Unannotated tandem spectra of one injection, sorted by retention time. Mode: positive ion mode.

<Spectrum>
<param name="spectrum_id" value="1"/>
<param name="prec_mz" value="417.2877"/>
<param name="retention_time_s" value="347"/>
<peak_mz>417.282 119.085 135.080 107.084 120.088 133.064 91.054 136.084 105.068</peak_mz>
<i>100 42 6 5 3 2 1 1 1</i>
</Spectrum>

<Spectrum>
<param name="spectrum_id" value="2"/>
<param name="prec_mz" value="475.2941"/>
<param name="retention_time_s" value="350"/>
<peak_mz>417.283 418.283 105.069 447.236 473.327 283.228</peak_mz>
<i>100 19 12 11 9 7</i>
</Spectrum>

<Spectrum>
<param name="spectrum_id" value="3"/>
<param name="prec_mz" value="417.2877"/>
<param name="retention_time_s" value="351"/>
<peak_mz>119.085 135.078 107.085 120.090 145.100</peak_mz>
<i>100 29 25 16 13</i>
</Spectrum>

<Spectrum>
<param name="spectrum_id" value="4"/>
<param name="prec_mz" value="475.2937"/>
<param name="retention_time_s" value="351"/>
<peak_mz>475.288 417.283 418.282 353.249 247.171 330.930</peak_mz>
<i>100 21 4 3 2 2</i>
</Spectrum>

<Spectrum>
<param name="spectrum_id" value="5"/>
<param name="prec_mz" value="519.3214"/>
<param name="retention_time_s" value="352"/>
<peak_mz>519.315 461.311 462.307 517.244 359.266 517.380</peak_mz>
<i>100 17 4 2 2 2</i>
</Spectrum>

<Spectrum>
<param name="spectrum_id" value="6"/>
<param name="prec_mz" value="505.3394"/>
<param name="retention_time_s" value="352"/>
<peak_mz>505.335 203.178 429.243 444.880</peak_mz>
<i>100 8 6 5</i>
</Spectrum>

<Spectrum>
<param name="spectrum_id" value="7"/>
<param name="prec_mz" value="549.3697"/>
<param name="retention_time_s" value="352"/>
<peak_mz>549.361 547.320 507.310 509.328</peak_mz>
<i>100 7 7 5</i>
</Spectrum>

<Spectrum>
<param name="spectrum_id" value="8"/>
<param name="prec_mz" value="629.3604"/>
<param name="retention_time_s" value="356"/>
<peak_mz>427.230 225.109 428.233 357.152 559.275 226.112 111.007 429.236 409.220 560.279 567.353 358.153</peak_mz>
<i>100 43 22 9 9 7 4 4 4 3 2 2</i>
</Spectrum>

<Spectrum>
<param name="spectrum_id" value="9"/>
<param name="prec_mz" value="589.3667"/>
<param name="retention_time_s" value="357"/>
<peak_mz>167.106 125.095 149.095 185.117 107.085 351.216 121.100 203.127 97.100 168.108 113.058 150.099 129.054 297.170</peak_mz>
<i>100 56 55 50 35 26 16 14 13 12 12 10 9 9</i>
</Spectrum>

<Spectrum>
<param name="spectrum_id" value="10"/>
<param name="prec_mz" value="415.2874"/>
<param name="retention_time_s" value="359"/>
<peak_mz>415.282 357.279 413.237 358.282 395.224 147.115 135.116 247.170 121.101 396.229 149.133 161.131 133.101 215.179</peak_mz>
<i>100 17 11 7 6 5 5 4 4 3 3 3 3 3</i>
</Spectrum>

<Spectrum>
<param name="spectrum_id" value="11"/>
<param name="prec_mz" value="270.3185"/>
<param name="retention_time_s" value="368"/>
<peak_mz>270.315 186.221 187.225 184.205 102.126 85.101 84.960 100.109</peak_mz>
<i>100 33 4 3 3 1 1 1</i>
</Spectrum>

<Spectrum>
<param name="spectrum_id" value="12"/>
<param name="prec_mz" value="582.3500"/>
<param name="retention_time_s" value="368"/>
<peak_mz>146.059 192.064 355.265 174.056 193.067 356.263 227.145 175.058 147.060 273.183 357.276 337.251 205.094</peak_mz>
<i>100 69 57 50 12 10 10 8 6 6 6 6 5</i>
</Spectrum>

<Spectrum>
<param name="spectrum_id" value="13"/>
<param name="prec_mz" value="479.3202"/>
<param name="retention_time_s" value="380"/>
<peak_mz>479.313</peak_mz>
<i>100</i>
</Spectrum>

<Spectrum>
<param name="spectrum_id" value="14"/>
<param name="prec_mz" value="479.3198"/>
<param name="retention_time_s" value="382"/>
<peak_mz>479.312</peak_mz>
<i>100</i>
</Spectrum>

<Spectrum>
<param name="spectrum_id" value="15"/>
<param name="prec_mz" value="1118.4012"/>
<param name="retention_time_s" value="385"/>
<peak_mz>644.011 497.361 645.015 498.361 495.337</peak_mz>
<i>100 41 15 12 5</i>
</Spectrum>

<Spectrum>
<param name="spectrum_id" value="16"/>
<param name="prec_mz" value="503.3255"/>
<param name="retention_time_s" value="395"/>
<peak_mz>503.320 445.312 501.294 465.332 446.319 447.319 175.139</peak_mz>
<i>100 14 7 3 3 1 1</i>
</Spectrum>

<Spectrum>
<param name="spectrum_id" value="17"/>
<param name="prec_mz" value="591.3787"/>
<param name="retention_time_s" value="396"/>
<peak_mz>591.373 533.364 185.012 300.920 220.935 534.371 513.504</peak_mz>
<i>100 12 4 4 4 4 4</i>
</Spectrum>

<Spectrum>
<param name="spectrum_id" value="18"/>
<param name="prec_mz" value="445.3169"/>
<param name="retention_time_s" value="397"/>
<peak_mz>445.313 175.146 425.337 173.133 159.116 189.159 147.118 149.132 149.096 119.086 135.116 407.326 177.167 97.065</peak_mz>
<i>100 16 10 9 9 9 8 8 6 6 6 6 6 5</i>
</Spectrum>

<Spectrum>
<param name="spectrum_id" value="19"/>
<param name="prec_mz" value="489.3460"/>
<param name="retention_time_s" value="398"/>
<peak_mz>489.342 437.186 419.178 401.168 162.918</peak_mz>
<i>100 16 16 7 7</i>
</Spectrum>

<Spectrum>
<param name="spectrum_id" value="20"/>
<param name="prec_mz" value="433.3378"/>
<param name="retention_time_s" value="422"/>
<peak_mz>273.221 255.210 256.211 274.223 415.322 147.116 145.100 161.131 113.059 357.277 85.064 159.115 199.149 175.150</peak_mz>
<i>100 95 22 19 18 14 12 11 10 9 7 7 6 5</i>
</Spectrum>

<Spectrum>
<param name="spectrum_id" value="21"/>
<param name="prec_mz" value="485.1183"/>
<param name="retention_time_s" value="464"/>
<peak_mz>485.112 375.177</peak_mz>
<i>100 6</i>
</Spectrum>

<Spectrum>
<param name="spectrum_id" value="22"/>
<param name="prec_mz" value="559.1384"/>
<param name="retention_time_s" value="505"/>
<peak_mz>559.132 225.042 158.963</peak_mz>
<i>100 2 1</i>
</Spectrum>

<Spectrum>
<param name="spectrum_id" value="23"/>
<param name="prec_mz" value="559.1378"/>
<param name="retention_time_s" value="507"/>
<peak_mz>559.130 80.949 299.069 184.890</peak_mz>
<i>100 3 2 2</i>
</Spectrum>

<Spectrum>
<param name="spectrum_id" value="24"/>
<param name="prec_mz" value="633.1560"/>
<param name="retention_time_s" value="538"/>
<peak_mz>633.150 633.333</peak_mz>
<i>100 2</i>
</Spectrum>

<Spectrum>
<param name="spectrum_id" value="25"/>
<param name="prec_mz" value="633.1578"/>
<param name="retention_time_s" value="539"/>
<peak_mz>633.150 357.064 356.069 355.070 299.062 300.060 80.949 301.060 361.019 285.009 300.803 631.449 359.026</peak_mz>
<i>100 3 2 1 1 1 1 1 1 1 1 1 1</i>
</Spectrum>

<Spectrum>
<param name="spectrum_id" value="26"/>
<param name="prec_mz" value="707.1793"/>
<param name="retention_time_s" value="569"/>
<peak_mz>707.170 357.069 301.061 223.061 342.021 446.706 355.071 115.058 343.016 341.014</peak_mz>
<i>100 2 1 1 1 1 1 1 1 1</i>
</Spectrum>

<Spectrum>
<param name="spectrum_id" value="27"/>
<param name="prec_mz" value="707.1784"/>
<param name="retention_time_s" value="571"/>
<peak_mz>707.170 357.070 223.064 356.071 355.071 225.042 300.059 299.063 285.007 361.022 287.006 358.072 372.099 284.810</peak_mz>
<i>100 3 2 2 1 1 1 1 1 1 1 1 1 1</i>
</Spectrum>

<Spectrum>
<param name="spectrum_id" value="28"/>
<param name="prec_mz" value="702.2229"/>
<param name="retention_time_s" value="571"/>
<peak_mz>355.070 299.062 359.026 357.066 281.051 223.061 356.066 285.009 225.038 371.103 429.088 184.884 360.029 341.019</peak_mz>
<i>100 64 62 37 35 33 33 27 24 23 23 21 20 17</i>
</Spectrum>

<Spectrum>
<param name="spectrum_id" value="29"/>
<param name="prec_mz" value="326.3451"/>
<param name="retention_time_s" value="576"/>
<peak_mz>326.341 261.899 233.899 215.888 238.877 116.972 217.884 243.886 133.973 263.887 230.872 192.871 202.870 115.960</peak_mz>
<i>100 24 20 16 14 14 9 9 8 8 8 6 6 6</i>
</Spectrum>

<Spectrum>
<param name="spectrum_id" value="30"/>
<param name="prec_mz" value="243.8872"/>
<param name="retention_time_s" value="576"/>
<peak_mz>124.086 165.113 148.089 210.884 228.896 83.059 115.964 107.060 192.871 185.082 133.977</peak_mz>
<i>100 17 13 12 11 10 9 7 6 5 4</i>
</Spectrum>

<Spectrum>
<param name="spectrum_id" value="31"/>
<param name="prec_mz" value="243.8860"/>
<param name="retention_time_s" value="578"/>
<peak_mz>124.087 148.084 210.882 165.113 133.974 189.113 202.865 184.888 185.082 233.897</peak_mz>
<i>100 22 14 12 10 7 6 5 5 5</i>
</Spectrum>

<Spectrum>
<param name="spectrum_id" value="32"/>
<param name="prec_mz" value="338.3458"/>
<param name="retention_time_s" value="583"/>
<peak_mz>338.343 83.085 97.100 121.100 95.085 135.117 149.132 114.091 109.100 69.070 111.080 100.074 97.064 128.106</peak_mz>
<i>100 94 64 62 60 56 53 51 51 48 41 37 37 36</i>
</Spectrum>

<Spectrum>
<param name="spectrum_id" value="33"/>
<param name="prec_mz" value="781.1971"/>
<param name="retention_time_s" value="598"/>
<peak_mz>781.188 357.069 355.071 356.069 299.063 223.065 285.009 301.059 361.028 300.059 372.111 431.093 358.065 360.020</peak_mz>
<i>100 4 4 3 3 2 2 2 2 2 1 1 1 1</i>
</Spectrum>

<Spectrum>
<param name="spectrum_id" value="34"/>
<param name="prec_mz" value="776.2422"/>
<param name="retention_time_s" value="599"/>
<peak_mz>355.069 299.061 285.008 429.089 356.067 371.100 281.052 359.029 223.063 372.101 341.019 300.060 357.066 430.095</peak_mz>
<i>100 54 42 36 34 31 28 24 23 18 17 14 14 13</i>
</Spectrum>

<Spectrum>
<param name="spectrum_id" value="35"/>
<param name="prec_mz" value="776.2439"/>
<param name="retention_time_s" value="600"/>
<peak_mz>355.068 356.071 299.065 429.086 371.099 359.030 285.006 225.043 300.063 190.902 357.070 281.051 341.017 372.100</peak_mz>
<i>100 38 37 24 20 19 17 13 12 12 12 11 10 10</i>
</Spectrum>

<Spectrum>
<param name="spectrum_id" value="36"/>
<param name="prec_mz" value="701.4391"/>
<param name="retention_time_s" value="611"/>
<peak_mz>701.430 355.066 698.988 698.488 429.094 208.889</peak_mz>
<i>100 14 8 7 6 5</i>
</Spectrum>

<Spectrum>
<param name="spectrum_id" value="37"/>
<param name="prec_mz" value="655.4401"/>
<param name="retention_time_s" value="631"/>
<peak_mz>655.434 460.294 445.271 461.297 446.274 417.238 462.301 443.295 217.088 190.901 369.188 321.169 653.335 478.308</peak_mz>
<i>100 73 26 26 7 4 3 3 3 3 2 2 2 2</i>
</Spectrum>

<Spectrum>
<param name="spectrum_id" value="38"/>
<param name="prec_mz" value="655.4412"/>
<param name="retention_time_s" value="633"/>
<peak_mz>655.435 460.295 445.271 461.301 446.273 417.242 462.299 255.135 444.298 478.311 123.039 295.146 195.097 190.901</peak_mz>
<i>100 75 31 25 6 5 4 3 3 2 2 2 2 2</i>
</Spectrum>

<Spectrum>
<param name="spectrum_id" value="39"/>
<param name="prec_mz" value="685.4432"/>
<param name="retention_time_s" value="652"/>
<peak_mz>685.437 137.057 209.075 177.094 683.436</peak_mz>
<i>100 6 4 4 4</i>
</Spectrum>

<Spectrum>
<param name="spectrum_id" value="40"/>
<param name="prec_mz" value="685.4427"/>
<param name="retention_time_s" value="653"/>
<peak_mz>685.436 190.902 226.958 123.043 683.329 228.994 407.234</peak_mz>
<i>100 8 6 4 4 4 4</i>
</Spectrum>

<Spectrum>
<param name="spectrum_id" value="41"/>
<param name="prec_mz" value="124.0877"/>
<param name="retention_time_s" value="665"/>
<peak_mz>122.095 106.064 121.087 124.084 107.075 80.057 79.053 77.038 81.060</peak_mz>
<i>100 37 16 14 13 8 8 6 6</i>
</Spectrum>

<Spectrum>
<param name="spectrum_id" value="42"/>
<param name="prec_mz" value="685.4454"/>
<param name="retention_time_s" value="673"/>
<peak_mz>685.436</peak_mz>
<i>100</i>
</Spectrum>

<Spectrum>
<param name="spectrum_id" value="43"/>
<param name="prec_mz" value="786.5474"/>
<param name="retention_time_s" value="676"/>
<peak_mz>124.086 551.329 607.393 122.096 663.454 495.268 664.458 608.387 496.270 125.088 552.329 553.325 207.096 783.440</peak_mz>
<i>100 33 33 25 24 23 18 17 13 12 7 5 5 4</i>
</Spectrum>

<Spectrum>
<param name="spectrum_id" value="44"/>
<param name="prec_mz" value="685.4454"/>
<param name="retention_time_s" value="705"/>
<peak_mz>226.950 181.086 309.169 216.923 683.438 343.226 683.385 158.964 218.918 90.975</peak_mz>
<i>100 41 39 38 35 34 34 33 33 32</i>
</Spectrum>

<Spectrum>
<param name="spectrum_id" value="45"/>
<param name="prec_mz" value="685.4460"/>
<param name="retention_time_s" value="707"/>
<peak_mz>685.436 226.950 90.976 216.924 158.960 683.633 195.098 425.208 683.404 197.077 265.105</peak_mz>
<i>100 4 4 3 3 3 2 2 2 2 2</i>
</Spectrum>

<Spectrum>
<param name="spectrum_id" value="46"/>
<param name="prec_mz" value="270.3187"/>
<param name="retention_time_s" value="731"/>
<peak_mz>270.315 186.221 148.085 226.253 102.127 187.225 124.086 184.206 189.112 254.249 230.138 172.085 100.075</peak_mz>
<i>100 34 10 7 6 5 5 5 5 4 3 2 2</i>
</Spectrum>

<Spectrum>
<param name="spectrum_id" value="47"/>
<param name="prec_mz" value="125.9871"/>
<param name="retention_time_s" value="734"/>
<peak_mz>84.959 116.971 102.969 101.947 57.936 59.928 67.934</peak_mz>
<i>100 15 15 14 6 5 4</i>
</Spectrum>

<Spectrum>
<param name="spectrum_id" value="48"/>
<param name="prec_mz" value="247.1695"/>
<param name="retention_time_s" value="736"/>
<peak_mz>124.086 148.086 84.959 174.898 180.888 156.887 208.883 190.872 192.911 165.113 226.892 107.057 172.857 128.870</peak_mz>
<i>100 25 15 12 12 10 10 9 8 7 7 7 5 5</i>
</Spectrum>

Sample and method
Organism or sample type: Mus musculus
Mass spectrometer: maXis
Preparation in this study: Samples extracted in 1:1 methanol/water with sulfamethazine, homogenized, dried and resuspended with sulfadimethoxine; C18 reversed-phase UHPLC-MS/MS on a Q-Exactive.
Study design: Tyrosine hydroxylase (TH)-expressing gut-associated neurons in mice were chemogenetically activated with an excitatory DREADD and C21, compared with control virus mice. Fecal samples were collected before and during treatment, and cecal contents at the end, for untargeted metabolomics.
Material: feces
Treatment: control virus (no DREADD) with C21
Time: day 1 of C21
Genotype: TH-Cre
Accession: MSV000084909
